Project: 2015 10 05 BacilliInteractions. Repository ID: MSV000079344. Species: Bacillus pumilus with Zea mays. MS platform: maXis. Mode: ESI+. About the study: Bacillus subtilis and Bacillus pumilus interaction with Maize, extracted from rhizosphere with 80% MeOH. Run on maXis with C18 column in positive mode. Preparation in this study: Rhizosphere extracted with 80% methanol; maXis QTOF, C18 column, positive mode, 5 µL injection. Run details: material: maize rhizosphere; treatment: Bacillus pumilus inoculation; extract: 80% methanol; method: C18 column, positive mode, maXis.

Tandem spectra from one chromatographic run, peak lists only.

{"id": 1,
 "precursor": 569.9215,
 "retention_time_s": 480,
 "msms": [[102.0656, 23], [117.0905, 100], [124.0840, 25], [166.0922, 22], [175.1320, 84], [221.1375, 21], [233.1718, 40], [313.2006, 48], [331.2088, 28], [371.2381, 24], [445.2738, 21], [487.3258, 20], [567.3463, 20], [568.3610, 23]]}

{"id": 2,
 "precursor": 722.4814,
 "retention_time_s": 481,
 "msms": [[102.0668, 10], [117.0905, 6], [124.0801, 6], [133.0862, 22], [134.0901, 6], [151.0856, 11], [166.0914, 6], [175.1351, 6], [177.1122, 15], [180.1122, 11], [221.1391, 7], [313.1944, 7], [719.1114, 7], [722.4764, 100]]}

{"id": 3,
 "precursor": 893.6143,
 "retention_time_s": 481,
 "msms": [[89.0637, 1], [115.0765, 1], [133.0864, 1], [157.1210, 2], [163.1183, 1], [166.0885, 2], [168.1113, 1], [177.1113, 1], [188.1043, 1], [197.0891, 1], [210.1177, 1], [307.1847, 1], [848.3312, 1], [893.6174, 100]]}

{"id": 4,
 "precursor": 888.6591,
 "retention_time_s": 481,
 "msms": [[99.0813, 34], [115.0743, 25], [117.0911, 26], [124.0836, 15], [157.1229, 100], [158.1279, 19], [215.1665, 28], [233.1740, 16], [273.2069, 17], [389.2830, 15], [447.3272, 15], [872.6329, 16], [884.5836, 25], [888.6594, 62]]}

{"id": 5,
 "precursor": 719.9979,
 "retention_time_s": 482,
 "msms": [[102.0671, 47], [117.0892, 27], [124.0815, 66], [133.0852, 100], [144.0764, 29], [146.0928, 57], [151.0845, 86], [172.1013, 31], [175.1343, 40], [180.1024, 28], [188.1011, 31], [190.1173, 37], [525.8554, 25], [554.3741, 30]]}

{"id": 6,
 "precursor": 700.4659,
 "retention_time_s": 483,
 "msms": [[89.0604, 7], [102.0700, 11], [117.0909, 7], [133.0855, 29], [134.0928, 6], [140.0967, 7], [146.0931, 9], [166.0901, 12], [168.1082, 12], [177.1138, 19], [188.1065, 8], [221.1353, 10], [265.1641, 7], [700.4644, 100]]}

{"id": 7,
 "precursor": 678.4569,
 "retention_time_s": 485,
 "msms": [[89.0604, 12], [102.0674, 9], [124.0826, 10], [133.0872, 19], [144.0787, 7], [146.0990, 10], [166.0916, 10], [177.1113, 6], [188.1024, 6], [191.1280, 8], [351.2453, 13], [393.2121, 6], [675.4318, 10], [678.4532, 100]]}

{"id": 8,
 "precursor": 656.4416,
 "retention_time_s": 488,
 "msms": [[89.0591, 10], [109.1020, 9], [124.0796, 12], [131.0648, 8], [133.0866, 20], [144.0797, 13], [146.0906, 8], [155.1016, 8], [166.0892, 9], [177.1128, 13], [188.1042, 11], [205.1506, 8], [328.1817, 8], [656.4395, 100]]}

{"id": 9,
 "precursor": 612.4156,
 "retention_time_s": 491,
 "msms": [[99.0806, 4], [102.0668, 3], [103.0743, 3], [117.0912, 5], [124.0800, 4], [133.0893, 7], [155.1014, 3], [175.1302, 4], [177.1105, 3], [233.1710, 3], [331.1993, 3], [389.2524, 3], [429.2819, 3], [612.4117, 100]]}

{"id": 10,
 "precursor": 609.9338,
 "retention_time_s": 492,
 "msms": [[89.0605, 38], [102.0659, 25], [117.0907, 100], [124.0796, 51], [131.0693, 50], [133.0857, 91], [155.1014, 27], [168.1083, 50], [175.1302, 49], [233.1756, 35], [255.1598, 28], [313.1989, 38], [389.2587, 32], [505.3303, 45]]}

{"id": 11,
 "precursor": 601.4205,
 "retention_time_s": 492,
 "msms": [[102.0673, 34], [117.0927, 100], [124.0806, 31], [133.0843, 21], [146.0956, 27], [175.1349, 42], [177.1129, 18], [233.1749, 32], [255.1566, 25], [313.2011, 22], [349.1815, 21], [371.2387, 21], [389.2492, 30], [429.2820, 25]]}

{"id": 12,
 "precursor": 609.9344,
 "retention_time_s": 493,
 "msms": [[115.0771, 28], [117.0911, 100], [124.0795, 27], [133.0861, 44], [155.0999, 32], [166.0904, 43], [175.1353, 79], [176.1348, 29], [177.1137, 40], [190.1195, 27], [233.1738, 34], [313.1961, 35], [389.2436, 27], [496.3268, 32]]}

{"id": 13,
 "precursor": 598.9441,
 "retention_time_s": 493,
 "msms": [[102.0691, 28], [117.0905, 100], [124.0796, 37], [133.0850, 42], [146.0939, 28], [175.1326, 31], [177.1136, 36], [188.1066, 40], [221.1433, 24], [233.1745, 46], [255.1593, 30], [313.2022, 50], [389.2463, 31], [487.3274, 25]]}

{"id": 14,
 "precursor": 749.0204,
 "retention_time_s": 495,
 "msms": [[89.0594, 36], [102.0671, 60], [115.0753, 37], [117.0910, 34], [124.0802, 80], [133.0864, 75], [146.0936, 100], [151.0840, 41], [168.1062, 36], [177.1125, 74], [183.1079, 30], [190.1184, 41], [193.1117, 51], [233.1758, 35]]}

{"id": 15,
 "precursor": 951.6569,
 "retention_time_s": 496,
 "msms": [[100.0825, 1], [115.0799, 3], [156.9515, 1], [157.1227, 3], [165.0791, 2], [168.1101, 1], [177.1096, 1], [416.7637, 1], [431.3548, 1], [516.3414, 1], [826.2178, 2], [897.7783, 1], [947.7086, 2], [951.6566, 100]]}

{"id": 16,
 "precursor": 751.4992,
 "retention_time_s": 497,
 "msms": [[102.0695, 17], [115.0750, 19], [124.0804, 22], [133.0869, 59], [146.0924, 80], [168.1075, 21], [175.1325, 17], [177.1134, 17], [190.1220, 31], [193.1118, 17], [233.1762, 18], [563.3698, 14], [737.5076, 14], [751.4979, 100]]}

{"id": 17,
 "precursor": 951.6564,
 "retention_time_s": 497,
 "msms": [[89.0575, 2], [121.1031, 2], [144.0756, 1], [157.1240, 3], [233.0368, 1], [254.0972, 1], [258.1061, 1], [323.0976, 1], [373.2202, 1], [462.2812, 1], [802.7335, 1], [917.5383, 1], [948.6967, 1], [951.6583, 100]]}

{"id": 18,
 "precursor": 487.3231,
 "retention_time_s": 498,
 "msms": [[82.9926, 7], [87.0438, 7], [117.0892, 7], [160.8688, 6], [172.0995, 13], [173.1032, 11], [186.1140, 11], [194.0842, 6], [254.1023, 12], [255.1044, 7], [383.1764, 6], [429.2822, 8], [485.3664, 6], [487.3245, 100]]}

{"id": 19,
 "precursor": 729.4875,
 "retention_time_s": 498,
 "msms": [[102.0675, 18], [115.0741, 9], [117.0922, 8], [131.0697, 11], [133.0860, 18], [146.0958, 14], [158.0919, 8], [168.1084, 16], [177.1120, 10], [254.1004, 12], [389.2578, 9], [709.1138, 8], [727.4654, 8], [729.4851, 100]]}

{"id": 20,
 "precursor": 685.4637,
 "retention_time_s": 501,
 "msms": [[89.0595, 9], [99.0807, 6], [117.0927, 7], [124.0801, 10], [133.0875, 9], [144.0770, 8], [146.0919, 5], [147.1033, 5], [166.0908, 12], [188.1040, 5], [190.1174, 6], [191.1252, 5], [205.1444, 6], [685.4597, 100]]}

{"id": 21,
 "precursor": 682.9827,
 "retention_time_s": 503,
 "msms": [[133.0887, 53], [146.0934, 83], [147.1018, 60], [149.0919, 63], [173.1073, 45], [177.1140, 77], [185.1184, 49], [205.1443, 60], [210.1175, 58], [255.1600, 50], [263.1914, 53], [621.4391, 46], [680.1039, 100], [680.4302, 56]]}

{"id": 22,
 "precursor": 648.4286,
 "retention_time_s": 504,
 "msms": [[117.0927, 38], [124.0798, 91], [133.0856, 81], [144.0770, 29], [146.0941, 54], [161.1187, 50], [166.0891, 36], [177.1134, 52], [188.1051, 44], [219.1601, 33], [496.3223, 30], [612.4169, 42], [613.4139, 29], [648.4238, 100]]}

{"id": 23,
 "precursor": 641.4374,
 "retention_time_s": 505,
 "msms": [[87.0438, 4], [102.0686, 6], [117.0909, 11], [124.0806, 6], [133.0850, 3], [144.0772, 5], [146.0941, 8], [175.1353, 5], [177.1146, 6], [188.1016, 6], [232.1331, 4], [233.1747, 3], [447.2949, 4], [641.4335, 100]]}

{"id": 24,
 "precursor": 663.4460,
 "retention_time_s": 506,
 "msms": [[89.0605, 7], [102.0692, 8], [103.0750, 12], [117.0915, 9], [124.0788, 8], [144.0754, 8], [146.0970, 12], [161.1169, 8], [166.0923, 8], [177.1135, 9], [232.1310, 8], [563.3705, 8], [621.4182, 8], [663.4447, 100]]}

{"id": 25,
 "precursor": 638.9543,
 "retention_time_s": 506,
 "msms": [[89.0599, 54], [102.0693, 66], [117.0912, 94], [124.0793, 50], [131.0722, 66], [133.0884, 51], [168.1058, 55], [175.1319, 52], [177.1139, 100], [221.1377, 55], [233.1763, 63], [255.1539, 56], [625.4267, 47], [636.0757, 84]]}

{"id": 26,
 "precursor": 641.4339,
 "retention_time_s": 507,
 "msms": [[102.0676, 4], [115.0750, 3], [117.0921, 8], [124.0832, 7], [133.0853, 3], [144.0769, 3], [146.0943, 2], [175.1324, 5], [177.1121, 5], [233.1739, 4], [276.1512, 3], [313.1942, 3], [389.2517, 3], [641.4330, 100]]}

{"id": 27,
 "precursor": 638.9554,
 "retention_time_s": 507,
 "msms": [[102.0691, 44], [117.0913, 100], [133.0886, 71], [146.0956, 58], [166.0920, 39], [175.1348, 92], [188.0983, 66], [215.1458, 38], [291.2212, 36], [313.1966, 57], [621.4086, 52], [635.7405, 61], [636.0826, 83], [636.4068, 58]]}

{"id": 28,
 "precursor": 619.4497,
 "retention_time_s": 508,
 "msms": [[117.0915, 11], [125.9907, 10], [331.9535, 12], [351.9579, 13], [393.9689, 16], [413.9771, 18], [415.9745, 13], [455.9871, 19], [457.9805, 12], [475.9921, 27], [477.9886, 36], [540.0065, 100], [541.0057, 12], [558.0174, 29]]}

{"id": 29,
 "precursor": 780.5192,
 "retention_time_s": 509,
 "msms": [[89.0614, 8], [124.0821, 8], [133.0859, 13], [151.0854, 22], [166.0873, 6], [177.1142, 11], [180.1044, 8], [197.1284, 8], [202.1162, 7], [221.1381, 6], [254.0989, 6], [279.1800, 6], [496.8236, 6], [780.5202, 100]]}

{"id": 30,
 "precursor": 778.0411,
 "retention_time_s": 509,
 "msms": [[89.0615, 49], [102.0647, 22], [115.0740, 24], [117.0891, 41], [124.0785, 53], [133.0863, 100], [146.0928, 28], [151.0854, 89], [168.1049, 34], [177.1136, 59], [190.1224, 34], [209.1302, 24], [221.1377, 41], [255.1573, 29]]}

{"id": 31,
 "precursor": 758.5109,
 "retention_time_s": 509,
 "msms": [[117.0922, 17], [124.0806, 16], [129.0933, 9], [133.0866, 19], [144.0754, 12], [146.0941, 10], [168.1072, 19], [175.1313, 11], [177.1127, 19], [186.1227, 14], [190.1222, 12], [438.2846, 15], [447.2921, 10], [758.5043, 100]]}

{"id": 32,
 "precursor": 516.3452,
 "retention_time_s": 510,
 "msms": [[89.0588, 4], [146.0415, 3], [177.1690, 3], [184.8889, 6], [187.1175, 3], [371.2405, 3], [406.2299, 3], [429.2790, 4], [469.3159, 4], [479.5559, 3], [488.3258, 4], [495.3383, 4], [505.3383, 4], [516.3444, 100]]}

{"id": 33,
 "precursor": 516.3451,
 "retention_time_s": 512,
 "msms": [[109.1024, 3], [157.1243, 3], [172.0983, 2], [175.1424, 3], [188.0842, 2], [200.1406, 3], [215.1637, 3], [300.1554, 3], [353.2265, 3], [429.2787, 5], [447.3039, 4], [488.3325, 2], [495.3234, 3], [516.3451, 100]]}

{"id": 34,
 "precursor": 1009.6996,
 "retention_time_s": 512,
 "msms": [[87.0494, 3], [102.0695, 3], [124.0792, 2], [131.0898, 2], [157.1226, 4], [175.1353, 3], [186.1082, 2], [186.1273, 3], [267.1534, 2], [386.9415, 2], [457.1407, 2], [1005.7373, 2], [1007.6160, 2], [1009.6988, 100]]}

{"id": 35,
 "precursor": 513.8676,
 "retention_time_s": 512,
 "msms": [[89.0625, 41], [97.0665, 48], [119.0856, 45], [126.0828, 47], [157.1266, 100], [172.0970, 77], [173.1013, 49], [186.1126, 57], [254.0948, 43], [331.2162, 49], [371.2369, 43], [429.2782, 79], [430.2822, 52], [496.5887, 51]]}

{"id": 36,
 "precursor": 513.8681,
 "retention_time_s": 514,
 "msms": [[88.0504, 59], [107.9675, 50], [117.0894, 48], [131.1036, 51], [157.1227, 97], [172.0952, 78], [172.1297, 47], [173.1381, 48], [186.1100, 100], [260.1357, 53], [314.9521, 50], [429.2862, 55], [470.3810, 60], [505.3324, 76]]}

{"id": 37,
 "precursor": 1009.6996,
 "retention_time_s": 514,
 "msms": [[101.0717, 5], [117.0945, 4], [142.0853, 3], [146.0947, 3], [157.1246, 5], [159.1087, 4], [197.1286, 3], [217.1412, 4], [232.1337, 4], [253.1383, 4], [268.1620, 3], [275.9006, 3], [276.1553, 4], [1009.6985, 100]]}

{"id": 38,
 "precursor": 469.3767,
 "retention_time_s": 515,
 "msms": [[107.0931, 13], [138.0662, 14], [163.1540, 13], [287.1751, 51], [295.2054, 12], [345.1247, 12], [401.3017, 16], [401.3428, 12], [439.3152, 13], [466.5401, 14], [467.2361, 12], [467.2922, 13], [467.5385, 14], [469.3776, 100]]}

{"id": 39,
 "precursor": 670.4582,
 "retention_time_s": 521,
 "msms": [[102.0706, 8], [117.0917, 7], [124.0814, 4], [146.0938, 3], [175.1344, 3], [177.1134, 4], [233.1751, 5], [291.2237, 3], [313.1992, 3], [371.2439, 3], [429.2827, 4], [563.3789, 3], [603.4141, 3], [670.4570, 100]]}

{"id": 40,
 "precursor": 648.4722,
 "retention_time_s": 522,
 "msms": [[89.0615, 43], [102.0683, 77], [117.0910, 81], [124.0821, 100], [133.0856, 43], [144.0780, 30], [146.0936, 42], [166.0906, 64], [177.1125, 29], [188.1060, 38], [190.1206, 41], [210.1151, 37], [221.1416, 33], [233.1762, 37]]}

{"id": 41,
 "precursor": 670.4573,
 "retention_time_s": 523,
 "msms": [[102.0678, 5], [117.0915, 7], [124.0805, 3], [133.0863, 2], [146.0954, 5], [168.1070, 3], [175.1339, 4], [187.1101, 2], [191.1293, 2], [233.1761, 6], [313.2002, 2], [371.2388, 2], [621.4148, 2], [670.4576, 100]]}

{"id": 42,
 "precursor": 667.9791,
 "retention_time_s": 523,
 "msms": [[102.0684, 76], [117.0919, 100], [124.0829, 58], [131.0731, 36], [146.0940, 39], [168.1087, 37], [175.1355, 58], [186.1223, 52], [233.1765, 53], [313.2007, 47], [380.2387, 32], [389.2499, 44], [447.2889, 37], [554.8825, 29]]}

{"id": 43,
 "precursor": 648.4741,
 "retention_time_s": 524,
 "msms": [[115.0773, 31], [117.0919, 65], [124.0827, 38], [133.0864, 100], [146.0944, 70], [164.0961, 27], [168.1080, 48], [175.1295, 35], [177.1153, 41], [186.1234, 34], [188.1029, 40], [190.1203, 38], [421.3470, 30], [467.3090, 30]]}

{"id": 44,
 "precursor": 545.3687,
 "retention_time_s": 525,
 "msms": [[87.0646, 2], [101.0733, 4], [116.0700, 2], [132.9911, 2], [211.1196, 3], [215.1599, 4], [254.1003, 2], [371.2393, 3], [429.2854, 4], [470.3115, 2], [524.3398, 3], [524.8518, 4], [538.2381, 2], [545.3675, 100]]}

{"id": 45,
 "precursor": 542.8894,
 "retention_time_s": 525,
 "msms": [[95.0616, 33], [97.1079, 40], [99.0847, 100], [101.0959, 34], [115.0776, 59], [117.0940, 35], [133.0874, 97], [178.9098, 33], [186.1078, 44], [273.2098, 34], [487.3112, 51], [505.3454, 36], [524.8472, 45], [541.2872, 32]]}

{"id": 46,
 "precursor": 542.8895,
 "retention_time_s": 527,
 "msms": [[115.0750, 57], [117.0893, 100], [157.1239, 81], [168.1183, 48], [229.8073, 52], [254.1025, 50], [291.2209, 50], [313.1927, 58], [429.2834, 52], [447.2956, 58], [487.3338, 61], [505.3248, 48], [524.3462, 49], [524.8596, 50]]}

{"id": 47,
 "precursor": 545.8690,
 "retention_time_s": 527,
 "msms": [[101.0711, 8], [102.0677, 4], [139.1190, 5], [144.0856, 5], [157.1222, 10], [166.0905, 4], [213.0930, 4], [243.1484, 3], [273.1634, 4], [295.1924, 4], [437.2519, 3], [447.2949, 3], [524.3462, 4], [545.8670, 100]]}

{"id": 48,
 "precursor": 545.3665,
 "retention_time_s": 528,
 "msms": [[101.0737, 3], [102.0684, 3], [138.0337, 3], [146.0971, 3], [157.1214, 4], [173.0674, 3], [186.1121, 6], [230.1961, 3], [305.1432, 3], [369.1074, 3], [377.1403, 5], [524.3475, 5], [543.2993, 5], [545.3675, 100]]}

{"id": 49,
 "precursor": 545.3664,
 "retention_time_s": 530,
 "msms": [[102.0687, 9], [124.0374, 7], [165.0874, 7], [166.0903, 7], [169.0784, 7], [186.1100, 10], [191.1534, 7], [215.1652, 9], [268.1145, 7], [311.1357, 8], [402.2489, 8], [406.1795, 8], [543.3686, 9], [545.3669, 100]]}

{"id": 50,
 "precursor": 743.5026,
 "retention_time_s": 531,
 "msms": [[102.0675, 14], [117.0914, 20], [124.0818, 39], [133.0875, 26], [146.0933, 35], [164.0958, 15], [168.1072, 28], [186.1242, 17], [190.1235, 25], [193.1141, 14], [496.3243, 14], [505.3374, 16], [679.4592, 14], [743.5004, 100]]}

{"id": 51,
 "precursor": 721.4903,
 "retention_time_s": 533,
 "msms": [[102.0669, 13], [117.0911, 13], [124.0810, 21], [133.0864, 13], [146.0937, 24], [161.1175, 14], [168.1099, 14], [177.1119, 8], [186.1198, 7], [193.1101, 8], [212.1320, 11], [563.3774, 10], [719.4973, 11], [721.4896, 100]]}

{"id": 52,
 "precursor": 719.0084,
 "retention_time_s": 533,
 "msms": [[102.0676, 44], [103.0754, 36], [117.0937, 36], [124.0811, 100], [133.0872, 34], [146.0944, 53], [161.1167, 67], [168.1068, 85], [177.1137, 34], [233.1766, 32], [351.2237, 31], [447.2930, 30], [563.3785, 32], [621.4199, 33]]}

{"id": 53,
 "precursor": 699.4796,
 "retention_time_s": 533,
 "msms": [[99.0807, 5], [102.0670, 6], [117.0903, 14], [124.0802, 10], [133.0858, 7], [146.0928, 6], [161.1161, 4], [175.1317, 9], [177.1144, 7], [190.1209, 5], [193.1120, 7], [233.1763, 6], [612.4139, 5], [699.4731, 100]]}

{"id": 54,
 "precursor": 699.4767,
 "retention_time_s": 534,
 "msms": [[117.0908, 14], [124.0796, 4], [146.0939, 5], [149.0882, 3], [168.1088, 7], [175.1329, 5], [190.1217, 3], [212.1364, 3], [313.1984, 4], [331.2130, 3], [389.2495, 4], [447.2932, 3], [621.4182, 5], [699.4756, 100]]}

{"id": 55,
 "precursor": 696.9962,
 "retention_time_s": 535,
 "msms": [[115.0754, 41], [117.0913, 100], [124.0800, 75], [133.0859, 31], [146.0942, 42], [166.0869, 26], [168.1092, 50], [175.1355, 56], [186.1236, 41], [193.1064, 29], [233.1784, 42], [291.2202, 26], [389.2518, 31], [447.2905, 26]]}

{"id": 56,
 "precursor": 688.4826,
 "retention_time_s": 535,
 "msms": [[102.0672, 37], [117.0921, 100], [124.0809, 54], [144.0782, 25], [146.0936, 31], [153.1028, 24], [168.1075, 22], [175.1343, 30], [221.1439, 26], [233.1754, 59], [291.2175, 22], [313.1996, 55], [505.3348, 26], [661.4503, 23]]}

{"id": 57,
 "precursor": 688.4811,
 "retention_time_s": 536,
 "msms": [[102.0678, 38], [115.0734, 26], [117.0903, 100], [124.0816, 48], [144.0743, 26], [146.0936, 34], [168.1074, 26], [175.1323, 61], [190.1187, 42], [233.1738, 59], [313.1974, 37], [447.2928, 40], [621.4077, 26], [688.4908, 26]]}

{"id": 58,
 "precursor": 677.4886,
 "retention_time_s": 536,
 "msms": [[102.0665, 82], [117.0902, 100], [124.0808, 73], [146.0928, 36], [164.0951, 39], [168.1075, 48], [175.1305, 55], [177.1128, 42], [193.1110, 55], [409.2610, 39], [447.2914, 43], [674.1027, 40], [674.4371, 44], [675.4717, 49]]}

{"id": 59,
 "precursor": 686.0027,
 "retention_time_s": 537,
 "msms": [[102.0675, 44], [115.0765, 32], [117.0910, 100], [124.0822, 74], [146.0927, 67], [175.1311, 91], [190.1214, 33], [193.1115, 37], [212.1302, 30], [233.1722, 64], [255.1574, 31], [467.3015, 33], [505.3402, 33], [621.4202, 32]]}

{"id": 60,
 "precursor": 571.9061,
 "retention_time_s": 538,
 "msms": [[99.0779, 93], [115.0755, 66], [124.0845, 46], [125.0685, 42], [133.0894, 44], [146.0939, 54], [157.1213, 100], [172.0941, 40], [177.1169, 74], [188.0998, 62], [221.1410, 43], [429.2784, 50], [487.3153, 58], [563.3745, 44]]}
